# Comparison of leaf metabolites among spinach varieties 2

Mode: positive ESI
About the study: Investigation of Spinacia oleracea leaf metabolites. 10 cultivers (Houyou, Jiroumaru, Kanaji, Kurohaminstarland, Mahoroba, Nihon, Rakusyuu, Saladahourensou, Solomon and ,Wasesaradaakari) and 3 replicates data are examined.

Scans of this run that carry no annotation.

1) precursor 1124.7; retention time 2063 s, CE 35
m/z,height
995.7,7.8
1038.7,4.9
1065.8,28.0
1066.6,100.0
1067.6,3.0
1096.7,5.6
1106.0,6.2
1106.8,25.2

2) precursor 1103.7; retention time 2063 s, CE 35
m/z,height
485.4,12.9
486.4,20.6
487.3,20.4
647.3,19.0
648.4,27.2
649.3,24.1
665.4,45.5
666.4,100.0
667.4,83.5
893.5,14.1
894.4,14.9
1044.8,17.5
1045.6,34.1
1085.7,63.0

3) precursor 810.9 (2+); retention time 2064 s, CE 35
m/z,height
666.1,9.8
679.8,32.7
680.5,21.5
722.7,12.4
736.6,100.0
737.5,9.6
787.9,12.7
788.6,8.4
793.3,5.1
1065.5,6.9
1164.5,14.6
1165.5,9.5
1221.7,5.1
1222.6,4.3

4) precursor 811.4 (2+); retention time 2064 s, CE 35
m/z,height
666.2,11.7
679.9,19.2
680.6,41.6
722.8,12.8
736.3,31.7
737.1,100.0
788.2,17.1
789.0,8.0
793.3,7.5
1065.4,6.3
1066.5,7.5
1164.5,13.3
1165.5,14.2
1221.6,6.2

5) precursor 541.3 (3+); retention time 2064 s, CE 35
m/z,height
491.6,13.0
498.0,2.9
509.9,9.9
525.9,5.0
583.1,2.5
680.4,4.6
736.3,16.6
736.9,100.0

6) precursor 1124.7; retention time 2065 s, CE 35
m/z,height
863.6,2.7
864.5,2.0
994.6,6.9
995.7,8.1
1037.7,3.3
1038.7,4.2
1065.7,86.8
1066.7,100.0
1095.6,2.7
1096.7,4.1
1105.7,20.4
1106.7,24.1

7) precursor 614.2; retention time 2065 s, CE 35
m/z,height
399.3,12.5
400.5,11.8
401.4,17.7
414.3,10.3
448.4,17.2
450.2,12.8
451.4,17.0
452.3,11.8
457.2,17.7
539.3,23.6
567.5,11.9
582.0,16.5
596.4,100.0
597.5,23.1

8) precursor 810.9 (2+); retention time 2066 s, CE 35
m/z,height
665.8,9.6
666.6,5.8
680.1,45.5
681.0,6.6
722.6,12.6
736.6,100.0
737.5,8.8
788.2,19.9
793.2,7.9
1065.5,6.7
1164.6,17.9
1165.6,8.5
1221.5,8.1
1222.6,4.7

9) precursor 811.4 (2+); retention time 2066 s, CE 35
m/z,height
666.4,11.8
679.8,18.3
680.5,33.9
722.7,12.2
728.1,5.8
736.7,100.0
737.5,21.6
788.3,17.7
793.3,5.9
801.9,5.4
1066.5,6.0
1164.6,10.7
1165.6,11.8
1222.6,7.6

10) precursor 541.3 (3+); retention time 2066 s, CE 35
m/z,height
482.2,2.2
491.5,10.7
498.0,4.6
509.7,9.2
525.7,6.7
583.0,2.2
680.3,3.6
736.8,100.0

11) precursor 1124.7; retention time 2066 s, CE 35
m/z,height
863.6,2.4
994.6,7.5
995.6,6.5
1037.7,3.8
1038.7,2.7
1065.7,92.5
1066.6,100.0
1095.6,2.8
1096.7,3.3
1105.7,22.2
1106.7,27.3

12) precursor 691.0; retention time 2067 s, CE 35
m/z,height
274.9,15.7
379.3,18.6
398.6,72.9
401.6,21.1
495.5,19.0
538.1,13.6
560.1,36.8
596.1,13.2
616.2,26.0
617.1,100.0
629.3,18.5
630.2,13.2
663.3,28.6
672.9,15.4

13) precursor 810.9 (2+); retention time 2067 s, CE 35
m/z,height
666.1,17.5
680.1,54.0
722.4,6.3
723.2,9.9
727.7,7.6
736.6,100.0
737.4,13.2
788.1,19.4
793.6,8.0
1065.5,8.6
1164.6,21.4
1165.6,7.8
1221.6,5.7
1222.6,4.7

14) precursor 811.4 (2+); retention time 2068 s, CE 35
m/z,height
666.2,13.0
680.2,54.2
681.2,7.2
723.2,15.4
728.2,7.0
736.7,100.0
737.5,30.5
788.2,17.4
794.1,8.4
802.2,9.1
1066.5,7.8
1164.6,9.3
1165.6,18.4
1222.7,6.8

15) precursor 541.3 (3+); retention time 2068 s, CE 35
m/z,height
491.6,14.3
497.8,2.1
509.9,11.7
525.7,3.4
583.0,2.5
680.2,4.0
736.9,100.0

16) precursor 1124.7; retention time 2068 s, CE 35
m/z,height
863.6,2.5
864.5,2.4
898.6,2.1
994.6,8.1
995.7,6.5
1037.7,4.0
1038.7,3.8
1065.7,100.0
1066.6,94.8
1095.7,3.6
1096.7,4.1
1105.7,24.0
1106.7,25.4

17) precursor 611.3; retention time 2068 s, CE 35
m/z,height
195.1,14.0
366.4,13.2
368.2,6.9
369.2,10.9
397.3,42.8
398.3,96.6
399.3,19.4
436.3,7.3
437.3,12.1
448.3,36.7
449.2,100.0
450.3,20.3
578.2,29.0
579.4,8.7

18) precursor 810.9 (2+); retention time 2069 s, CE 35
m/z,height
666.1,13.2
679.8,27.8
680.5,32.5
722.4,10.8
727.8,5.1
736.6,100.0
737.5,8.8
787.9,14.9
788.6,9.8
793.2,6.5
1065.5,8.2
1164.5,16.4
1165.5,10.0
1221.6,7.2

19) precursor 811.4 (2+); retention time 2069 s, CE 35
m/z,height
666.2,11.5
680.2,36.2
680.9,10.8
722.8,9.0
736.3,6.3
737.0,100.0
788.3,11.3
789.0,5.9
793.6,7.6
802.0,4.9
1066.6,5.9
1164.6,7.7
1165.5,12.3
1222.5,6.6

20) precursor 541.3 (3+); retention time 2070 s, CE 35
m/z,height
491.5,16.1
498.1,5.2
509.9,8.6
525.8,6.2
680.3,4.2
736.8,100.0
737.4,11.6

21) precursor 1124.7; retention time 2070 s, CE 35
m/z,height
864.5,2.0
994.8,4.1
995.6,7.0
1037.7,2.6
1038.8,3.9
1065.6,65.3
1066.6,100.0
1067.7,2.0
1095.7,2.5
1096.7,4.0
1105.7,13.7
1106.7,30.9

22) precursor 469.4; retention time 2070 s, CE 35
m/z,height
179.3,20.3
205.2,35.1
283.6,22.1
301.3,25.1
335.2,23.8
347.8,19.4
367.4,41.5
371.4,20.7
377.2,50.0
397.2,44.6
405.3,20.3
451.5,100.0
452.5,34.1
454.8,37.1

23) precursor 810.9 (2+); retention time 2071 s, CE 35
m/z,height
665.8,11.8
666.5,14.7
680.1,76.8
680.9,7.8
722.6,21.2
736.3,100.0
737.0,65.8
788.1,29.1
793.8,8.1
1065.4,12.4
1164.5,28.8
1165.4,14.5
1221.6,10.6
1222.6,7.6

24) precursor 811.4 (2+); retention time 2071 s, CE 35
m/z,height
666.2,14.9
679.9,24.2
680.5,31.4
723.1,9.7
736.6,100.0
737.5,23.7
787.8,9.3
788.5,12.3
793.2,7.0
801.8,8.1
1065.5,8.5
1164.5,14.2
1165.5,14.2
1221.6,8.0

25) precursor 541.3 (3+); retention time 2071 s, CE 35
m/z,height
491.6,12.3
498.1,4.2
510.0,9.4
525.7,4.6
680.3,3.9
736.9,100.0

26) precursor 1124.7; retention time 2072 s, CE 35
m/z,height
863.5,2.6
898.5,2.0
994.6,5.1
995.6,8.0
1037.6,2.7
1038.7,4.6
1065.6,84.9
1066.6,100.0
1095.6,2.8
1096.8,4.2
1105.7,18.6
1106.7,24.5

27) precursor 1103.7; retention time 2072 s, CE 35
m/z,height
485.3,19.3
486.3,21.5
487.3,16.8
647.3,12.2
648.3,19.8
649.4,27.3
665.3,38.0
666.4,100.0
667.3,58.6
893.8,16.4
972.6,14.6
1044.9,10.8
1045.6,17.5
1085.6,61.4

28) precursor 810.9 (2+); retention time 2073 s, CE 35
m/z,height
666.1,19.4
679.9,51.0
680.6,41.7
722.6,15.0
736.3,100.0
737.0,88.1
787.9,14.7
788.7,14.0
793.2,11.7
1065.4,13.4
1066.5,10.2
1164.5,29.5
1165.6,18.5
1221.6,9.3

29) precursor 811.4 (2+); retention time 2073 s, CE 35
m/z,height
666.1,11.5
680.2,46.9
681.0,10.6
722.7,13.0
727.9,7.2
736.7,100.0
737.6,20.0
788.2,12.9
789.0,6.5
793.6,7.3
1065.4,6.0
1066.5,6.1
1164.6,11.4
1165.6,12.9

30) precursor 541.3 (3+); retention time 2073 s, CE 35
m/z,height
491.5,12.8
498.2,2.7
509.8,8.7
525.8,4.4
680.2,3.9
736.8,100.0
